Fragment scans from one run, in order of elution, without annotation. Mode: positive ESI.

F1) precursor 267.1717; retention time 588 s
[
1. 57.071[4]
2. 95.086[4]
3. 98.985[100]
4. 155.085[5]
5. 169.101[31]
6. 183.117[7]
7. 185.132[4]
8. 197.133[8]
9. 211.148[41]
10. 225.164[18]
]

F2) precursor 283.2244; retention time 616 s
[
1. 81.070[6]
2. 170.826[7]
3. 202.926[6]
4. 231.103[7]
5. 268.977[13]
6. 283.225[100]
]

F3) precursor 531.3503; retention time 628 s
[
1. 95.049[6]
2. 121.146[6]
3. 128.902[5]
4. 135.024[6]
5. 152.111[5]
6. 202.950[6]
7. 223.893[10]
8. 473.341[15]
9. 531.348[100]
]

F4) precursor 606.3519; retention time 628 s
[
1. 77.006[24]
2. 89.060[16]
3. 95.017[57]
4. 129.987[10]
5. 145.068[26]
6. 147.047[100]
7. 189.093[9]
8. 191.073[23]
9. 219.083[7]
10. 239.095[14]
]

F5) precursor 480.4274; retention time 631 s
[
1. 51.074[4]
2. 57.071[10]
3. 69.920[4]
4. 74.097[100]
5. 80.948[4]
6. 82.946[4]
7. 88.027[3]
8. 90.977[4]
9. 198.137[3]
10. 303.331[5]
]

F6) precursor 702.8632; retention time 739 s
[
1. 90.977[67]
2. 158.964[57]
3. 174.930[6]
4. 203.812[6]
5. 226.951[100]
6. 243.080[6]
7. 337.335[6]
8. 659.082[7]
]

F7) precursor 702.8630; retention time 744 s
[
1. 90.977[53]
2. 158.964[61]
3. 196.821[4]
4. 226.951[100]
5. 362.925[7]
]

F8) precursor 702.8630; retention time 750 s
[
1. 90.977[63]
2. 158.964[61]
3. 226.951[100]
4. 329.361[5]
5. 501.512[5]
6. 667.449[5]
]

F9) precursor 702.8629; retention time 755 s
[
1. 90.977[63]
2. 128.050[3]
3. 158.964[56]
4. 196.079[4]
5. 226.951[100]
6. 362.925[5]
7. 488.231[4]
8. 683.007[4]
]

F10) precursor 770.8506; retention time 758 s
[
1. 90.977[73]
2. 95.020[6]
3. 158.964[80]
4. 217.137[10]
5. 217.163[36]
6. 226.952[100]
7. 303.331[12]
8. 323.941[6]
9. 362.925[10]
10. 708.480[6]
]

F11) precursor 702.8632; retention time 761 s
[
1. 54.027[4]
2. 90.977[76]
3. 155.833[4]
4. 158.964[63]
5. 226.951[100]
6. 362.924[8]
]

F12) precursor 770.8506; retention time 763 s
[
1. 90.977[44]
2. 158.964[51]
3. 226.951[100]
4. 232.158[5]
5. 241.111[4]
6. 303.332[10]
7. 362.925[12]
8. 430.963[4]
9. 742.052[5]
]

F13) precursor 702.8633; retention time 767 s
[
1. 90.977[96]
2. 158.964[82]
3. 226.951[100]
4. 362.925[5]
]

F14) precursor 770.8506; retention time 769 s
[
1. 59.004[4]
2. 90.977[69]
3. 158.964[57]
4. 177.141[5]
5. 226.952[100]
6. 303.346[9]
7. 334.752[5]
8. 362.923[10]
9. 719.511[5]
10. 763.034[5]
]

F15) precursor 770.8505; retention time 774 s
[
1. 90.977[56]
2. 107.912[4]
3. 158.964[56]
4. 225.234[4]
5. 226.951[100]
6. 303.308[5]
7. 303.341[6]
8. 362.926[7]
]

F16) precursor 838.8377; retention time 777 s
[
1. 90.977[46]
2. 110.150[4]
3. 158.964[51]
4. 226.952[100]
5. 245.016[4]
6. 303.307[6]
7. 303.341[10]
8. 362.925[15]
9. 439.405[5]
10. 630.418[5]
]

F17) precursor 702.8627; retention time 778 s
[
1. 54.991[3]
2. 73.998[3]
3. 90.977[66]
4. 97.110[3]
5. 118.890[2]
6. 120.101[2]
7. 158.964[62]
8. 180.885[3]
9. 226.951[100]
10. 362.924[7]
]

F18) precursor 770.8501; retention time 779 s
[
1. 90.977[52]
2. 158.964[51]
3. 177.871[3]
4. 178.088[3]
5. 226.951[100]
6. 268.939[4]
7. 303.314[4]
8. 362.926[13]
]

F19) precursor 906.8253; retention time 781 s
[
1. 90.977[49]
2. 147.848[6]
3. 158.964[54]
4. 226.952[100]
5. 353.701[7]
6. 362.925[25]
7. 365.724[7]
8. 825.288[7]
]

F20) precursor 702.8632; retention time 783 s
[
1. 90.977[69]
2. 158.964[55]
3. 165.862[2]
4. 226.951[100]
5. 226.974[2]
6. 227.796[2]
7. 294.936[3]
8. 303.333[7]
9. 362.926[5]
10. 511.914[2]
]

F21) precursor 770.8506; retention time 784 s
[
1. 56.072[3]
2. 90.977[55]
3. 158.964[51]
4. 226.951[100]
5. 294.938[5]
6. 303.343[4]
7. 362.925[13]
8. 731.228[4]
]

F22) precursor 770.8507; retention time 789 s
[
1. 90.977[55]
2. 158.964[51]
3. 173.853[3]
4. 226.951[100]
5. 303.328[4]
6. 316.775[3]
7. 362.924[12]
8. 618.950[3]
]

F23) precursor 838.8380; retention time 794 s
[
1. 90.977[50]
2. 158.964[47]
3. 179.787[3]
4. 226.951[100]
5. 294.939[10]
6. 303.322[10]
7. 362.670[3]
8. 362.927[19]
9. 430.913[4]
10. 820.094[4]
]

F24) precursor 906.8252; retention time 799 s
[
1. 90.977[40]
2. 158.964[52]
3. 184.031[4]
4. 226.952[100]
5. 303.315[12]
6. 355.403[4]
7. 362.925[19]
8. 430.914[9]
9. 646.162[4]
10. 889.540[5]
]

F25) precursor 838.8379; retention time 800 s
[
1. 90.977[38]
2. 158.964[44]
3. 206.258[3]
4. 226.951[100]
5. 257.833[3]
6. 294.939[6]
7. 362.925[18]
8. 430.913[7]
9. 635.679[3]
10. 810.270[4]
]

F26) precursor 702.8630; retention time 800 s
[
1. 90.977[67]
2. 158.964[61]
3. 184.804[2]
4. 226.951[100]
5. 232.815[2]
6. 303.322[4]
7. 362.926[6]
8. 445.501[2]
]

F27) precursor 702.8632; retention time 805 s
[
1. 63.965[2]
2. 90.977[67]
3. 125.856[2]
4. 158.964[66]
5. 226.951[100]
6. 226.977[5]
7. 294.937[2]
8. 303.327[8]
9. 362.927[7]
]

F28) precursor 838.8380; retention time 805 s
[
1. 90.977[48]
2. 158.964[50]
3. 210.841[4]
4. 226.952[100]
5. 263.060[3]
6. 303.308[6]
7. 303.346[6]
8. 362.928[16]
]

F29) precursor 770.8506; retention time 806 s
[
1. 83.056[3]
2. 90.977[67]
3. 158.964[54]
4. 217.154[24]
5. 226.951[100]
6. 303.333[6]
7. 320.268[3]
8. 357.968[4]
9. 362.927[6]
]

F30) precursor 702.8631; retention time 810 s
[
1. 90.977[74]
2. 158.964[63]
3. 226.951[100]
4. 303.332[8]
5. 362.921[3]
]

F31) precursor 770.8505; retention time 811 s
[
1. 90.977[55]
2. 158.964[50]
3. 226.951[100]
4. 294.938[3]
5. 303.347[5]
6. 362.925[8]
7. 499.321[3]
8. 719.348[3]
]

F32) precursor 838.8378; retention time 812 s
[
1. 61.002[3]
2. 90.977[39]
3. 158.964[50]
4. 226.951[100]
5. 257.931[4]
6. 294.939[5]
7. 362.925[11]
8. 430.912[8]
9. 551.723[4]
]

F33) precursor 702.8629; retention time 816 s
[
1. 50.014[2]
2. 90.977[66]
3. 157.048[3]
4. 158.964[67]
5. 226.951[100]
6. 226.977[6]
7. 303.334[7]
8. 362.925[9]
]

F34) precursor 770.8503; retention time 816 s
[
1. 90.977[60]
2. 119.033[3]
3. 142.109[3]
4. 158.964[54]
5. 209.949[3]
6. 211.219[3]
7. 226.951[100]
8. 303.315[6]
9. 303.347[4]
10. 362.924[8]
]

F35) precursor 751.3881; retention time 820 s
[
1. 71.065[5]
2. 93.946[6]
3. 113.071[5]
4. 159.970[5]
5. 195.104[6]
6. 201.831[6]
7. 217.109[45]
8. 303.324[12]
9. 631.434[20]
10. 751.389[100]
]

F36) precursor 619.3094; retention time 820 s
[
1. 230.175[5]
2. 303.324[13]
3. 449.543[5]
4. 499.361[21]
5. 619.310[100]
]

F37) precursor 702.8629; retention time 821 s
[
1. 90.977[68]
2. 96.979[3]
3. 158.964[63]
4. 197.134[3]
5. 226.951[100]
6. 258.752[3]
7. 303.309[6]
8. 303.344[5]
9. 362.926[5]
10. 525.580[3]
]

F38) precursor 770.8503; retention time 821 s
[
1. 90.977[72]
2. 139.087[4]
3. 158.964[67]
4. 226.951[100]
5. 303.342[8]
6. 362.925[8]
7. 491.558[4]
]

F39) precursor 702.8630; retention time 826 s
[
1. 74.097[3]
2. 78.883[2]
3. 90.977[67]
4. 127.865[2]
5. 139.969[3]
6. 158.964[55]
7. 226.951[100]
8. 303.325[7]
9. 362.924[3]
]

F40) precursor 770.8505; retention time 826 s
[
1. 90.977[61]
2. 158.964[59]
3. 187.893[3]
4. 226.952[100]
5. 239.250[3]
6. 257.866[3]
7. 268.066[3]
8. 362.927[7]
9. 581.200[3]
]

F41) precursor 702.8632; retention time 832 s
[
1. 90.977[61]
2. 158.964[60]
3. 226.951[100]
4. 226.977[5]
5. 294.941[3]
6. 300.916[2]
7. 303.319[6]
8. 330.040[2]
9. 362.927[4]
10. 684.355[2]
]

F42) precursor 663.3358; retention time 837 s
[
1. 90.977[2]
2. 142.938[3]
3. 165.826[1]
4. 195.060[1]
5. 239.087[2]
6. 265.103[1]
7. 543.386[23]
8. 629.333[11]
9. 629.832[3]
10. 663.336[100]
]

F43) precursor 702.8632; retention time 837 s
[
1. 90.977[56]
2. 158.964[52]
3. 226.951[100]
4. 294.938[3]
5. 362.926[6]
]

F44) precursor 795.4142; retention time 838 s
[
1. 56.064[4]
2. 168.995[4]
3. 415.660[4]
4. 675.469[23]
5. 795.414[100]
]

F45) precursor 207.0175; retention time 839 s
[
1. 115.964[100]
2. 116.972[9]
3. 133.975[40]
4. 142.975[3]
5. 156.991[6]
6. 165.991[3]
7. 184.002[13]
]

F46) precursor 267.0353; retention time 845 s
[
1. 73.047[100]
2. 76.876[10]
3. 91.058[100]
4. 117.028[12]
5. 158.886[11]
6. 227.023[14]
7. 229.002[24]
8. 249.052[38]
9. 252.983[29]
10. 267.034[19]
]

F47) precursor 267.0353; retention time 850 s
[
1. 73.047[84]
2. 91.058[100]
3. 211.027[10]
4. 223.255[7]
5. 227.022[12]
6. 229.002[30]
7. 247.011[9]
8. 252.982[24]
9. 265.020[17]
10. 267.035[16]
]

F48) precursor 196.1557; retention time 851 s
[
1. 72.081[33]
2. 97.076[33]
3. 112.087[33]
4. 114.103[31]
5. 138.103[28]
6. 151.098[34]
7. 153.113[100]
8. 179.093[31]
9. 179.130[33]
10. 196.158[54]
]

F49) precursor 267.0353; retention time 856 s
[
1. 73.047[100]
2. 91.058[93]
3. 211.028[9]
4. 227.023[11]
5. 229.002[32]
6. 247.010[8]
7. 249.052[7]
8. 252.983[26]
9. 265.019[22]
10. 267.035[21]
]

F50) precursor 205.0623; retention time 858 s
[
1. 55.019[70]
2. 109.076[2]
3. 111.021[8]
4. 133.041[3]
5. 149.036[6]
6. 159.057[7]
7. 162.103[3]
8. 187.052[58]
9. 188.118[3]
10. 205.062[100]
]

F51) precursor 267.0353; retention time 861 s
[
1. 73.047[86]
2. 91.058[100]
3. 227.022[13]
4. 229.001[34]
5. 247.011[5]
6. 248.988[6]
7. 251.004[6]
8. 252.983[21]
9. 265.021[16]
10. 267.035[17]
]

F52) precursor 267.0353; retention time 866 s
[
1. 73.047[100]
2. 91.058[93]
3. 211.028[6]
4. 222.857[8]
5. 227.022[9]
6. 229.001[35]
7. 248.986[6]
8. 252.984[27]
9. 265.020[19]
10. 267.034[19]
]

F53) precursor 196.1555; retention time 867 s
[
1. 72.081[30]
2. 97.077[30]
3. 112.087[35]
4. 114.103[30]
5. 138.102[37]
6. 151.098[26]
7. 153.113[100]
8. 179.093[31]
9. 179.130[35]
10. 196.158[51]
]

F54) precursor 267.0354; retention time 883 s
[
1. 73.047[89]
2. 91.058[100]
3. 227.023[7]
4. 229.001[40]
5. 247.013[9]
6. 249.053[13]
7. 251.005[8]
8. 252.982[24]
9. 265.019[23]
10. 267.036[20]
]

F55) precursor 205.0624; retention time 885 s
[
1. 55.019[63]
2. 105.010[2]
3. 111.021[8]
4. 121.041[2]
5. 133.041[4]
6. 149.036[5]
7. 159.057[6]
8. 167.056[2]
9. 187.052[58]
10. 205.062[100]
]

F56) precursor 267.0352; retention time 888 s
[
1. 73.047[100]
2. 91.058[88]
3. 220.982[9]
4. 225.042[6]
5. 227.021[9]
6. 229.002[31]
7. 251.005[6]
8. 252.984[23]
9. 265.020[19]
10. 267.034[16]
]

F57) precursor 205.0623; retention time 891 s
[
1. 55.019[69]
2. 105.010[2]
3. 111.021[8]
4. 121.041[2]
5. 132.056[2]
6. 133.041[3]
7. 149.036[6]
8. 159.057[5]
9. 187.052[61]
10. 205.062[100]
]

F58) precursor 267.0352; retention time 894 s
[
1. 73.047[100]
2. 91.058[95]
3. 211.027[7]
4. 225.043[8]
5. 227.022[9]
6. 229.001[38]
7. 247.012[8]
8. 252.983[24]
9. 265.019[23]
10. 267.034[23]
]

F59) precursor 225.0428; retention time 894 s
[
1. 102.934[5]
2. 150.103[8]
3. 220.969[13]
4. 225.043[100]
]

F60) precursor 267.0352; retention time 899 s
[
1. 73.047[96]
2. 91.058[100]
3. 225.043[5]
4. 227.022[10]
5. 229.001[34]
6. 247.012[7]
7. 251.004[8]
8. 252.983[26]
9. 265.018[17]
10. 267.034[19]
]

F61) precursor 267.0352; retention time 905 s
[
1. 73.047[99]
2. 91.058[100]
3. 225.042[5]
4. 227.021[11]
5. 229.001[35]
6. 247.012[8]
7. 251.005[6]
8. 252.983[21]
9. 265.020[19]
10. 267.034[16]
]

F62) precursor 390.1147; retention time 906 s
[
1. 157.885[5]
2. 283.030[100]
3. 285.046[62]
4. 301.039[8]
5. 350.140[6]
]

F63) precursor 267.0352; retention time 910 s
[
1. 73.047[95]
2. 91.058[100]
3. 224.911[5]
4. 227.023[12]
5. 229.001[35]
6. 247.012[5]
7. 251.004[7]
8. 252.983[29]
9. 265.020[21]
10. 267.035[21]
]

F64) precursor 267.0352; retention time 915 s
[
1. 73.047[100]
2. 91.058[98]
3. 225.043[6]
4. 227.022[13]
5. 229.001[37]
6. 247.011[6]
7. 251.004[7]
8. 252.983[27]
9. 265.020[18]
10. 267.034[20]
]

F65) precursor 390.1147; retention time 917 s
[
1. 266.999[7]
2. 269.015[9]
3. 282.997[8]
4. 283.030[100]
5. 285.046[59]
6. 301.041[12]
7. 301.298[5]
8. 303.325[7]
]

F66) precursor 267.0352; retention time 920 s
[
1. 73.047[96]
2. 91.058[100]
3. 211.027[6]
4. 225.042[7]
5. 227.022[9]
6. 229.002[36]
7. 251.003[6]
8. 252.983[25]
9. 265.019[19]
10. 267.034[19]
]

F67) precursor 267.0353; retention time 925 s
[
1. 73.047[95]
2. 91.058[100]
3. 211.028[6]
4. 225.043[7]
5. 227.022[12]
6. 229.002[36]
7. 247.012[6]
8. 252.983[24]
9. 265.019[19]
10. 267.034[19]
]

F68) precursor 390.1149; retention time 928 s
[
1. 169.032[5]
2. 269.014[7]
3. 283.030[100]
4. 285.046[54]
5. 301.040[10]
6. 303.335[5]
]

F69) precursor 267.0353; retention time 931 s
[
1. 73.047[93]
2. 91.058[100]
3. 211.028[6]
4. 227.021[11]
5. 229.001[39]
6. 247.012[7]
7. 251.005[9]
8. 252.983[26]
9. 265.019[21]
10. 267.035[22]
]

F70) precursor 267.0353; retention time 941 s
[
1. 73.047[100]
2. 91.058[100]
3. 211.027[6]
4. 225.043[6]
5. 227.022[10]
6. 229.002[34]
7. 247.011[7]
8. 252.983[28]
9. 265.020[20]
10. 267.034[24]
]

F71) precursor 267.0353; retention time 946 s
[
1. 73.047[95]
2. 91.058[100]
3. 220.166[6]
4. 225.044[7]
5. 227.022[9]
6. 229.002[38]
7. 247.013[8]
8. 252.983[26]
9. 265.020[19]
10. 267.035[19]
]

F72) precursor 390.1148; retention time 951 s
[
1. 169.120[4]
2. 175.103[4]
3. 220.117[4]
4. 266.999[8]
5. 283.030[100]
6. 283.066[7]
7. 285.011[6]
8. 285.046[69]
9. 301.042[7]
10. 303.318[5]
]

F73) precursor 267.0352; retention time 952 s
[
1. 73.047[100]
2. 91.058[99]
3. 225.042[8]
4. 227.022[15]
5. 229.002[35]
6. 247.012[6]
7. 251.005[8]
8. 252.983[28]
9. 265.019[20]
10. 267.035[18]
]

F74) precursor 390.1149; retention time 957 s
[
1. 88.069[4]
2. 93.126[3]
3. 266.999[7]
4. 269.015[5]
5. 283.030[100]
6. 285.046[56]
7. 301.042[9]
8. 303.332[6]
9. 339.366[3]
]

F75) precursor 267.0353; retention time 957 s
[
1. 73.047[98]
2. 91.058[100]
3. 211.027[5]
4. 227.022[11]
5. 229.001[33]
6. 247.012[8]
7. 251.005[8]
8. 252.984[24]
9. 265.020[19]
10. 267.034[20]
]

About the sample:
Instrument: Q Exactive HF
Study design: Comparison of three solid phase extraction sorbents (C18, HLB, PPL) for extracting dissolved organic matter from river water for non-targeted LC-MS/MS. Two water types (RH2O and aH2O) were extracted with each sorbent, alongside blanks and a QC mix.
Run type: blank
Study: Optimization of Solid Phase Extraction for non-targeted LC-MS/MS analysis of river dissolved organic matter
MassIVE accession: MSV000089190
